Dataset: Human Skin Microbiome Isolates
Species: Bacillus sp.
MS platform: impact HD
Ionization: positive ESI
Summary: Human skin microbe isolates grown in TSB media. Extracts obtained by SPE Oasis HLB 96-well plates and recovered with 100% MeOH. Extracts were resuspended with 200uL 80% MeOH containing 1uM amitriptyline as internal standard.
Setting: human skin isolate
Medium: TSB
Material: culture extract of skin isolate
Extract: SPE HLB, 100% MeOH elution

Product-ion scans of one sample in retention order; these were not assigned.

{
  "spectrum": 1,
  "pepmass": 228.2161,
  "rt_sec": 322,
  "peak_mz": [228.2161, 88.0447, 102.0638, 136.9058, 154.9174, 118.8954, 172.9311, 190.9445, 130.0979, 148.0624, 95.0546, 130.9743, 74.0258, 165.0806],
  "abundance": [1.00, 0.19, 0.18, 0.18, 0.18, 0.17, 0.16, 0.13, 0.09, 0.05, 0.05, 0.05, 0.05, 0.04]
}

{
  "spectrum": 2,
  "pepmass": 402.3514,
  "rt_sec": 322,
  "peak_mz": [283.2502, 284.2545, 136.0535, 81.0380, 402.3499, 297.2628, 187.1282],
  "abundance": [1.00, 0.21, 0.11, 0.08, 0.08, 0.04, 0.04]
}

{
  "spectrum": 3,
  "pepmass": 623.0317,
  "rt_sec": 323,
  "peak_mz": [540.0032, 623.0314, 477.9850, 558.0147, 393.9642, 475.9895, 455.9821, 415.9668, 413.9705, 331.9440, 541.0042, 351.9519, 457.9799, 289.9313],
  "abundance": [1.00, 0.87, 0.37, 0.33, 0.23, 0.22, 0.18, 0.14, 0.14, 0.12, 0.09, 0.08, 0.06, 0.06]
}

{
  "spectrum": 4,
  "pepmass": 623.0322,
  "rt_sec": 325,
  "peak_mz": [540.0042, 623.0311, 477.9854, 558.0142, 475.9900, 393.9637, 455.9832, 413.9713, 415.9668, 331.9445, 541.0071, 351.9512, 289.9315, 457.9792],
  "abundance": [1.00, 0.89, 0.35, 0.32, 0.24, 0.22, 0.21, 0.15, 0.13, 0.12, 0.09, 0.08, 0.07, 0.06]
}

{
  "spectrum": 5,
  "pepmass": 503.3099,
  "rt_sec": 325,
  "peak_mz": [503.3092, 389.2400, 459.3201, 460.3216, 390.2443, 441.3091, 309.2717, 442.3127, 485.2955, 148.9872, 391.2411, 254.1141],
  "abundance": [1.00, 0.13, 0.07, 0.05, 0.03, 0.03, 0.03, 0.03, 0.02, 0.02, 0.01, 0.01]
}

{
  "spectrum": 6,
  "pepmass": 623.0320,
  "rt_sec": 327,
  "peak_mz": [540.0038, 623.0319, 477.9858, 558.0145, 475.9895, 393.9635, 455.9828, 413.9705, 415.9661, 331.9440, 541.0068, 351.9500, 457.9776, 289.9312],
  "abundance": [1.00, 0.85, 0.38, 0.32, 0.22, 0.20, 0.19, 0.15, 0.14, 0.11, 0.09, 0.08, 0.06, 0.05]
}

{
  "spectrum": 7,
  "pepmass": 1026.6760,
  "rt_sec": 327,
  "peak_mz": [455.3073, 568.3948, 342.2186, 685.4512, 441.2665, 667.4631, 686.4536, 456.3109, 227.1595, 569.3987, 668.4697, 328.1768, 343.2208, 442.2678],
  "abundance": [1.00, 0.69, 0.64, 0.63, 0.46, 0.38, 0.25, 0.24, 0.24, 0.23, 0.14, 0.13, 0.13, 0.13]
}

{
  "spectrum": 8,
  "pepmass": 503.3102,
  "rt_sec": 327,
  "peak_mz": [503.3091, 389.2373, 459.3172, 460.3236, 441.3053, 485.3018, 309.2681, 390.2410, 486.3066],
  "abundance": [1.00, 0.11, 0.07, 0.04, 0.03, 0.03, 0.03, 0.03, 0.02]
}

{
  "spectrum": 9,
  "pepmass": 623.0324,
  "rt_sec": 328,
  "peak_mz": [540.0042, 623.0319, 477.9854, 558.0143, 393.9639, 475.9897, 455.9829, 413.9707, 415.9663, 331.9450, 541.0060, 289.9309, 351.9512, 457.9779],
  "abundance": [1.00, 0.87, 0.37, 0.32, 0.21, 0.21, 0.18, 0.14, 0.13, 0.13, 0.11, 0.08, 0.07, 0.06]
}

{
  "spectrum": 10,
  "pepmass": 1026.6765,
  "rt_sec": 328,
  "peak_mz": [455.3064, 568.3939, 685.4522, 342.2184, 441.2651, 667.4625, 686.4543, 456.3109, 569.3975, 227.1591, 668.4677, 328.1766, 343.2239, 572.3651],
  "abundance": [1.00, 0.77, 0.68, 0.64, 0.47, 0.38, 0.28, 0.23, 0.23, 0.23, 0.16, 0.15, 0.12, 0.12]
}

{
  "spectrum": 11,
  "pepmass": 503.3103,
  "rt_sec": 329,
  "peak_mz": [503.3097, 389.2368, 459.3200, 390.2409, 485.2960, 460.3192, 130.9773, 442.3088, 486.2951, 375.1636],
  "abundance": [1.00, 0.14, 0.11, 0.07, 0.04, 0.03, 0.02, 0.02, 0.02, 0.02]
}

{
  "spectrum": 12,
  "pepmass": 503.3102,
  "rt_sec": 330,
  "peak_mz": [503.3111, 389.2382, 311.2848, 459.3165, 390.2458, 485.3074, 424.3376, 460.3214, 486.3200],
  "abundance": [1.00, 0.19, 0.11, 0.08, 0.08, 0.05, 0.04, 0.04, 0.03]
}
